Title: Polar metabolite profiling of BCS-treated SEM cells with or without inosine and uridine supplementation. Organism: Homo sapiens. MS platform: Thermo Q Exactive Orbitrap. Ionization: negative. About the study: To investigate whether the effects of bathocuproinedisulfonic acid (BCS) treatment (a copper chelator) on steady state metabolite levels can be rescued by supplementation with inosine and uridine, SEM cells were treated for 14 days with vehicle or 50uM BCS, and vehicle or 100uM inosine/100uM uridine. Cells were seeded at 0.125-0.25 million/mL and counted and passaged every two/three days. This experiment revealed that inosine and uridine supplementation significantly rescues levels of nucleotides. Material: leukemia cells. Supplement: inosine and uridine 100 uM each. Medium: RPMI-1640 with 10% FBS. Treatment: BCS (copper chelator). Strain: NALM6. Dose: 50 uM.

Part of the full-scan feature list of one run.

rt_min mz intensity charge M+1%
9.43 138.987 5.1e5 - -
9.43 601.070 4.9e5 - -
9.43 308.981 4.6e5 - -
9.43 372.003 4.3e5 - -
9.43 368.008 3.7e5 - -
9.43 421.023 3.6e5 - -
9.43 260.992 3.2e5 - -
9.43 504.009 2.7e5 - -
9.43 112.005 2.1e5 - -
9.43 178.993 2.0e5 - -
9.43 201.022 1.6e5 - -
9.43 193.008 1.1e5 - -
9.44 415.036 1.3e6 1 14
9.44 112.989 7.8e5 - -
9.44 119.000 2.8e5 - -
9.44 422.987 2.5e5 - -
9.44 437.019 2.2e5 - -
9.44 235.027 2.1e5 - -
9.44 233.031 1.9e5 - -
9.44 184.026 1.3e5 - -
9.46 233.011 6.4e5 - -
9.46 261.109 4.7e5 - -
9.46 229.012 4.1e5 - -
9.46 189.022 3.5e5 - -
9.46 156.031 1.5e5 - -
9.46 518.975 1.4e5 - -
9.46 205.036 1.2e5 - -
9.46 381.981 1.2e5 - -
9.48 445.017 5.4e5 - -
9.48 228.997 5.0e5 - -
9.48 116.037 2.3e5 - -
9.48 469.060 1.7e5 - -
9.48 223.025 1.6e5 - -
9.48 367.973 1.3e5 - -
9.48 390.048 1.2e5 - -
9.48 240.052 9.6e4 - -
9.50 307.007 9.8e5 - -
9.50 451.050 2.4e5 - -
9.50 177.041 2.0e5 - -
9.50 322.044 1.8e5 - -
9.50 383.064 1.2e5 - -
9.50 108.005 1.2e5 - -
9.50 248.979 1.0e5 - -
9.50 129.011 8.3e4 - -
9.52 201.005 1.3e6 - -
9.52 288.996 1.3e6 1 8
9.52 304.992 3.7e5 - -
9.52 81.046 1.7e5 - -
9.52 520.964 1.6e5 - -
9.52 326.188 1.6e5 - -
9.52 205.160 1.5e5 - -
9.52 144.031 1.3e5 - -
9.52 143.073 6.5e4 - -
9.54 78.959 1.6e6 - -
9.54 393.981 1.7e5 - -
9.54 137.026 1.4e5 - -
9.54 130.052 1.2e5 - -
9.54 174.965 1.0e5 - -
9.56 366.068 2.3e5 - -
9.56 407.082 2.2e5 - -
9.56 467.045 2.0e5 - -
9.56 205.000 1.9e5 - -
9.56 310.979 1.6e5 - -
9.56 335.062 1.5e5 - -
9.56 294.993 1.4e5 - -
9.56 538.973 1.3e5 - -
9.56 168.014 1.2e5 - -
9.56 154.001 9.1e4 - -
9.56 148.995 7.6e4 - -
9.56 346.057 7.4e4 - -
9.58 88.988 7.9e5 - -
9.58 492.942 5.9e5 1 15
9.58 175.019 2.4e5 - -
9.58 513.090 2.0e5 - -
9.58 285.025 1.8e5 - -
9.58 202.008 1.5e5 - -
9.58 197.978 1.4e5 - -
9.58 235.046 1.3e5 - -
9.58 273.001 1.2e5 - -
9.58 118.953 1.2e5 - -
9.58 131.047 1.2e5 - -
9.58 322.980 1.2e5 - -
9.58 241.036 1.0e5 - -
9.58 296.982 9.9e4 - -
9.60 245.971 1.5e6 1 10
9.60 333.059 1.3e6 - -
9.60 541.085 3.5e5 - -
9.60 356.999 1.9e5 - -
9.60 453.993 1.5e5 - -
9.60 540.089 1.1e5 - -
9.60 245.007 9.1e4 - -
9.60 151.005 8.0e4 - -
9.60 242.013 7.8e4 - -
9.60 506.068 6.3e4 - -
9.62 103.004 7.6e5 - -
9.62 100.040 7.4e5 - -
9.62 176.937 4.8e5 - -
9.62 175.037 1.1e5 - -
9.62 101.005 9.8e4 - -
9.62 139.024 8.4e4 - -
9.62 458.040 8.1e4 - -
9.62 175.012 7.9e4 - -
9.64 194.947 4.8e5 - -
9.64 380.052 3.8e5 - -
9.64 321.001 1.4e5 - -
9.64 527.069 1.2e5 - -
9.64 319.031 1.1e5 - -
9.64 96.009 1.1e5 - -
9.64 117.023 8.6e4 - -
9.66 112.989 7.0e5 - -
9.66 314.905 1.9e5 - -
9.66 199.992 1.9e5 - -
9.66 216.929 1.5e5 - -
9.66 369.988 1.3e5 - -
9.66 489.993 1.2e5 - -
9.66 136.005 1.1e5 - -
9.66 377.072 9.7e4 - -
9.66 328.938 7.5e4 - -
9.68 509.059 2.0e5 - -
9.68 291.036 1.5e5 - -
9.68 154.982 1.3e5 - -
9.68 334.062 1.2e5 - -
9.68 151.995 1.2e5 - -
9.68 131.016 1.2e5 - -
9.68 425.094 9.0e4 - -
9.68 85.004 7.0e4 - -
9.70 441.069 5.8e5 - -
9.70 437.074 2.3e5 - -
9.70 112.005 1.0e5 - -
9.70 124.042 1.0e5 - -
9.70 417.067 9.1e4 - -
9.71 376.021 1.4e6 - -
9.71 337.041 7.7e5 1 13
9.71 369.031 3.2e5 - -
9.71 133.010 2.5e5 - -
9.71 133.056 1.9e5 - -
9.71 174.948 1.5e5 - -
9.71 116.984 1.3e5 - -
9.71 137.037 6.6e4 - -
9.73 83.014 7.2e5 - -
9.73 352.041 6.3e5 - -
9.73 116.008 3.4e5 - -
9.73 106.024 2.8e5 - -
9.73 324.065 2.0e5 - -
9.73 351.027 1.9e5 - -
9.73 525.053 1.1e5 - -
9.73 308.992 1.0e5 - -
9.73 318.036 9.2e4 - -
9.73 287.041 9.0e4 - -
9.73 491.047 8.9e4 - -
9.73 276.987 8.3e4 - -
9.75 350.041 1.6e6 - -
9.75 155.000 7.8e5 - -
9.75 362.005 3.2e5 - -
9.75 279.072 1.9e5 - -
9.75 476.047 1.8e5 - -
9.75 118.953 8.7e4 - -
9.77 274.025 8.0e5 1 13
9.77 153.032 2.8e5 - -
9.77 203.001 2.3e5 - -
9.77 483.080 1.6e5 - -
9.77 187.026 1.3e5 - -
9.77 442.073 1.1e5 - -
9.77 107.024 1.1e5 - -
9.77 572.977 8.0e4 - -
9.77 436.080 7.5e4 - -
9.79 348.026 1.6e6 - -
9.79 332.031 1.4e6 - -
9.79 363.002 1.2e6 1 15
9.79 445.053 1.0e6 1 15
9.79 318.015 8.7e5 - -
9.79 273.073 5.4e5 - -
9.79 133.021 4.8e5 - -
9.79 316.036 2.8e5 - -
9.79 159.012 2.5e5 - -
9.79 259.046 1.9e5 - -
9.79 579.102 1.8e5 - -
9.79 215.033 1.8e5 - -
9.79 387.042 1.7e5 - -
9.79 410.987 1.6e5 - -
9.79 247.027 1.6e5 - -
9.79 129.026 1.3e5 - -
9.79 479.048 1.2e5 - -
9.79 520.062 1.1e5 - -
9.79 207.010 9.1e4 - -
9.81 394.031 1.6e6 - -
9.81 289.033 9.7e5 - -
9.81 305.032 6.8e5 - -
9.81 578.960 5.2e5 - -
9.81 309.046 4.1e5 - -
9.81 133.011 3.9e5 - -
9.81 481.064 3.5e5 - -
9.81 396.971 3.2e5 - -
9.81 125.026 3.0e5 - -
9.81 321.027 2.2e5 - -
9.81 347.002 2.2e5 - -
9.81 463.053 2.1e5 - -
9.81 239.078 2.1e5 - -
9.81 279.036 1.9e5 - -
9.81 304.036 1.8e5 - -
